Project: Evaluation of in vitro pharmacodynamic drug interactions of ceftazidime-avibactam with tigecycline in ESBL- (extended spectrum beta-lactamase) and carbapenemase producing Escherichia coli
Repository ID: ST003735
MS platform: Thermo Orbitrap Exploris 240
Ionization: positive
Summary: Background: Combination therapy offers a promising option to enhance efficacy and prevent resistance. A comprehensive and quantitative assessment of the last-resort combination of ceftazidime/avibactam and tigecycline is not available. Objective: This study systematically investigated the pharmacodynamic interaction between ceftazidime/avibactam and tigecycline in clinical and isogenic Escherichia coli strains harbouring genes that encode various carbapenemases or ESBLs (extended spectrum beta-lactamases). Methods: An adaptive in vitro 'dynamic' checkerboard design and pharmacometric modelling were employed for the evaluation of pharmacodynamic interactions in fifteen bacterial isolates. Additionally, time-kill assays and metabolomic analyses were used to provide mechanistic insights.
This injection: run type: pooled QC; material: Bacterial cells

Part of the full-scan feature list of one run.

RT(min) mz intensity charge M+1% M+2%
1.46 297.2170 1.7e6 - - -
1.46 120.0806 8.7e5 - - -
1.48 400.2805 5.8e5 - - -
1.49 304.2996 3.6e6 - - -
1.49 301.2120 2.5e6 1 17 -
1.49 327.1912 1.1e6 1 14 -
1.49 359.2175 5.9e5 - - -
1.51 252.1475 8.3e5 - - -
1.51 344.2437 6.0e5 - - -
1.52 154.0861 4.8e6 1 10 -
1.52 356.2542 3.8e6 1 18 -
1.52 325.1756 2.2e6 - - -
1.52 195.1127 2.1e6 1 11 -
1.52 467.3225 1.7e6 1 22 -
1.52 365.1858 1.4e6 - - -
1.52 386.2648 8.3e5 - - -
1.52 239.1488 5.6e5 - - -
1.52 313.1545 5.5e5 - - -
1.54 368.2542 4.9e6 1 22 -
1.54 331.2014 4.3e6 1 21 -
1.54 287.1963 3.5e6 1 14 -
1.54 144.1018 3.5e6 - - -
1.54 112.1120 7.3e5 - - -
1.54 357.2019 6.2e5 - - -
1.55 192.1018 5.9e6 - - -
1.55 261.1231 5.1e6 1 12 -
1.55 213.1232 5.1e6 - - -
1.55 191.1542 4.6e6 - - -
1.55 243.1702 3.6e6 - - -
1.55 202.0861 2.4e6 - - -
1.55 363.2276 2.0e6 - - -
1.55 311.1600 1.9e6 - - -
1.55 294.1810 1.8e6 - - -
1.55 453.3068 1.8e6 1 22 -
1.55 312.1916 1.6e6 - - -
1.55 321.1807 1.5e6 - - -
1.55 359.1598 1.5e6 - - -
1.55 397.2120 1.1e6 - - -
1.55 372.2492 1.1e6 - - -
1.55 181.1334 9.8e5 - - -
1.55 402.2384 9.6e5 - - -
1.55 339.1701 9.4e5 - - -
1.55 384.2491 9.2e5 - - -
1.55 167.0813 7.7e5 - - -
1.55 349.2119 7.6e5 - - -
1.55 299.1598 7.3e5 - - -
1.55 362.2070 7.2e5 - - -
1.55 335.1964 6.8e5 - - -
1.55 179.1542 6.6e5 - - -
1.55 343.1860 6.1e5 - - -
1.55 614.4115 6.1e5 - - -
1.55 277.1542 6.0e5 - - -
1.55 428.2755 5.8e5 - - -
1.57 275.1424 6.6e6 - - -
1.57 178.0684 6.1e6 - - -
1.57 273.1807 2.1e6 - - -
1.57 177.1385 2.0e6 - - -
1.57 370.2334 1.4e6 - - -
1.57 239.1390 1.0e6 - - -
1.57 338.2063 9.6e5 - - -
1.57 195.1226 6.4e5 - - -
1.57 295.1623 6.3e5 - - -
1.57 408.1892 5.4e5 - - -
1.58 163.1229 1.3e6 - - -
1.58 178.1337 1.2e6 - - -
1.60 171.1127 1.1e6 - - -
1.60 373.1967 1.0e6 1 25 -
1.60 86.0599 7.1e5 - - -
1.61 243.1491 2.0e6 1 16 -
1.61 106.0497 5.8e5 - - -
1.63 603.3593 2.2e6 1 30 -
1.63 280.1654 1.5e6 1 19 -
1.63 381.1630 1.5e6 - - -
1.63 120.0653 1.4e6 - - -
1.63 170.1174 1.4e6 - - -
1.63 397.1369 1.1e6 - - -
1.65 271.1651 3.8e6 1 14 -
1.65 243.1702 2.6e6 - - -
1.65 515.3436 1.9e6 - - -
1.65 359.2175 1.3e6 - - -
1.65 341.1705 8.1e5 - - -
1.66 340.2230 6.3e6 - - -
1.66 257.1495 5.1e6 - - -
1.66 329.2070 2.4e6 - - -
1.66 358.2335 2.1e6 - - -
1.66 416.2390 2.1e6 - - -
1.66 420.2493 1.2e6 - - -
1.66 589.3797 1.2e6 - - -
1.66 279.1323 9.9e5 - - -
1.66 169.0971 8.5e5 - - -
1.68 344.2179 6.0e6 1 17 -
1.68 552.3391 5.6e6 - - -
1.68 291.1338 5.6e6 - - -
1.68 343.1866 4.7e6 - - -
1.68 315.1913 4.3e6 - - -
1.68 414.2599 3.1e6 - - -
1.68 598.3443 2.9e6 - - -
1.68 345.2021 2.9e6 - - -
1.68 305.1490 2.6e6 - - -
1.68 402.2236 2.2e6 - - -
1.68 158.1175 2.1e6 - - -
1.68 312.1917 2.1e6 - - -
1.68 330.2022 2.1e6 - - -
1.68 400.2443 2.1e6 - - -
1.68 349.1756 2.0e6 - - -
1.68 293.1487 2.0e6 - - -
1.68 377.1707 2.0e6 - - -
1.68 402.2386 1.9e6 - - -
1.68 411.2602 1.9e6 - - -
1.68 363.1914 1.9e6 - - -
1.68 172.0968 1.7e6 - - -
1.68 285.1808 1.6e6 - - -
1.68 404.2180 1.5e6 - - -
1.68 379.1862 1.5e6 - - -
1.68 385.2445 1.4e6 - - -
1.68 386.2074 1.3e6 - - -
1.68 323.1602 1.3e6 - - -
1.68 313.1758 1.3e6 - - -
1.68 325.1757 1.2e6 - - -
1.68 442.2546 1.1e6 - - -
1.68 319.1653 1.1e6 - - -
1.68 214.1074 1.0e6 - - -
1.68 388.2230 9.7e5 - - -
1.68 182.0811 9.1e5 - - -
1.68 228.1230 9.0e5 - - -
1.68 354.2023 9.0e5 - - -
1.68 430.2545 8.7e5 - - -
1.68 478.2548 8.5e5 - - -
1.68 308.1606 7.9e5 - - -
1.68 367.1853 7.7e5 - - -
1.68 686.3971 7.6e5 - - -
1.68 84.0434 7.1e5 - - -
1.68 254.1499 7.0e5 - - -
1.68 418.1979 6.9e5 - - -
1.68 471.2811 6.7e5 - - -
1.68 388.1870 6.5e5 - - -
1.68 446.2495 6.4e5 - - -
1.68 298.1760 6.3e5 - - -
1.68 456.2703 6.0e5 - - -
1.69 247.1110 6.3e6 - - -
1.69 225.1234 5.6e6 - - -
1.69 197.1284 5.6e6 - - -
1.69 324.1918 5.2e6 - - -
1.69 211.1077 5.0e6 - - -
1.69 390.2023 4.7e6 - - -
1.69 72.0807 4.4e6 - - -
1.69 295.1110 4.4e6 - - -
1.69 328.1866 4.2e6 - - -
1.69 484.2654 3.6e6 - - -
1.69 201.1233 3.5e6 - - -
1.69 150.0581 3.4e6 - - -
1.69 183.1127 3.3e6 - - -
1.69 290.1133 3.1e6 - - -
1.69 261.0903 3.1e6 - - -
1.69 244.1372 2.9e6 - - -
1.69 272.1029 2.6e6 - - -
1.69 298.1184 2.5e6 - - -
1.69 338.2073 2.5e6 - - -
1.69 60.0443 2.2e6 - - -
1.69 326.1709 2.2e6 - - -
1.69 570.3493 2.2e6 - - -
1.69 782.5014 2.1e6 - - -
1.69 301.1757 2.1e6 - - -
1.69 424.2442 2.1e6 - - -
1.69 468.2340 2.0e6 - - -
1.69 277.1545 2.0e6 - - -
1.69 699.4642 1.8e6 - - -
1.69 242.1499 1.8e6 - - -
1.69 208.0969 1.7e6 - - -
1.69 329.1707 1.7e6 - - -
1.69 365.1707 1.7e6 - - -
1.69 600.3963 1.7e6 1 43 -
1.69 372.2129 1.6e6 - - -
1.69 123.0552 1.6e6 - - -
1.69 137.1072 1.5e6 - - -
1.69 189.1021 1.5e6 - - -
1.69 364.1842 1.4e6 - - -
1.69 408.2128 1.4e6 - - -
1.69 371.2288 1.4e6 - - -
1.69 167.0814 1.3e6 - - -
1.69 346.1763 1.3e6 1 38 -
1.69 233.0953 1.3e6 - - -
1.69 235.1077 1.3e6 - - -
1.69 337.1758 1.2e6 - - -
1.69 228.1342 1.2e6 - - -
1.69 351.1914 1.2e6 - - -
1.69 187.1076 1.2e6 - - -
1.69 570.3127 1.2e6 - - -
1.69 380.1581 1.1e6 - - -
1.69 200.1110 1.1e6 - - -
1.69 287.1601 1.1e6 - - -
1.69 592.3450 1.1e6 - - -
1.69 618.3519 1.1e6 - - -
1.69 231.1127 1.1e6 - - -
1.69 157.0971 1.0e6 - - -
1.69 337.2232 9.2e5 - - -
1.69 568.2975 9.1e5 - - -
1.69 399.2239 8.9e5 - - -
1.69 323.1964 8.2e5 - - -
1.69 72.0795 8.2e5 - - -
